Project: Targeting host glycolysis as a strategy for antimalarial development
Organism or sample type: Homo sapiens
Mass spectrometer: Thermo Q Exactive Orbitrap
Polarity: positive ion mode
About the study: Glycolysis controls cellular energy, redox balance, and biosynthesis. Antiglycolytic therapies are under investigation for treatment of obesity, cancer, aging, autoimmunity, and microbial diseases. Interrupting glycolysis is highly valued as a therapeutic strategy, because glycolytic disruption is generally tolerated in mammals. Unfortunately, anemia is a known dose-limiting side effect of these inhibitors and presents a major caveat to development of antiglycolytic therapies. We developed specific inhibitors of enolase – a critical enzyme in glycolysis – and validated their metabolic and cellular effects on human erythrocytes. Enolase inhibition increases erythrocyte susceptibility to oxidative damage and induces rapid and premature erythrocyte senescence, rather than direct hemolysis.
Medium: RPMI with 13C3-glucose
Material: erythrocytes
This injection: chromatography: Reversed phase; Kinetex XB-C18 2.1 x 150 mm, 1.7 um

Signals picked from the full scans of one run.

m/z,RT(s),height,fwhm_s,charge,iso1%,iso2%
201.008,157,1.8e5,50,-,-,-
145.955,157,1.7e5,34,-,-,-
215.126,157,1.2e5,52,-,-,-
161.012,157,1.2e5,37,-,-,-
187.917,157,1.1e5,20,-,-,-
131.049,157,9.7e4,23,-,-,-
155.070,157,9.1e4,30,-,-,-
195.931,157,8.3e4,11,-,-,-
101.097,157,8.3e4,5,-,-,-
128.971,157,1.1e5,42,-,-,-
171.077,157,8.2e4,10,-,-,-
103.055,157,6.6e4,4,-,-,-
101.051,158,8.0e4,21,-,-,-
136.953,158,7.5e4,19,-,-,-
191.972,160,1.5e5,27,-,-,-
177.007,160,1.4e5,12,-,-,-
227.201,160,8.2e4,43,-,-,-
116.547,160,1.3e5,14,-,-,-
114.074,161,1.1e5,26,-,-,-
228.899,161,1.1e5,34,-,-,-
130.123,162,8.1e4,36,-,-,-
550.218,162,1.4e5,10,-,-,-
126.031,162,1.3e5,6,-,-,-
167.056,162,1.1e5,11,-,-,-
625.237,162,1.1e5,5,-,-,-
533.192,162,9.8e4,5,-,-,-
193.144,162,9.2e4,28,-,-,-
168.066,162,9.2e4,5,-,-,-
476.199,163,2.4e5,7,-,-,-
459.172,163,1.4e5,6,-,-,-
271.025,163,1.2e5,8,-,-,-
120.048,163,1.2e5,12,-,-,-
158.082,163,9.6e4,33,-,-,-
304.248,163,8.4e4,3,-,-,-
229.195,163,8.2e4,7,-,-,-
287.222,163,7.8e4,3,-,-,-
207.159,164,2.7e5,8,-,-,-
131.107,164,1.4e5,18,-,-,-
299.295,164,1.1e5,7,-,-,-
194.199,164,9.2e4,8,-,-,-
153.066,164,8.1e4,13,-,-,-
102.064,164,7.5e4,6,-,-,-
173.079,166,8.8e4,13,-,-,-
155.070,166,7.4e4,11,-,-,-
610.185,167,8.9e4,11,-,-,-
133.975,167,8.4e4,10,-,-,-
171.077,168,7.4e4,5,-,-,-
164.079,170,8.4e4,5,-,-,-
79.029,170,1.5e5,12,-,-,-
103.087,170,8.3e4,13,-,-,-
166.070,171,7.6e4,5,-,-,-
116.967,172,8.4e4,5,-,-,-
176.953,173,9.9e4,11,-,-,-
143.034,173,7.2e4,6,-,-,-
87.081,174,8.9e4,3,-,-,-
158.118,174,8.1e4,7,-,-,-
229.195,175,8.4e4,5,-,-,-
119.082,175,8.3e4,7,-,-,-
183.175,175,9.7e4,18,-,-,-
196.141,175,8.6e4,3,-,-,-
299.295,176,8.7e4,3,-,-,-
102.064,176,8.6e4,7,-,-,-
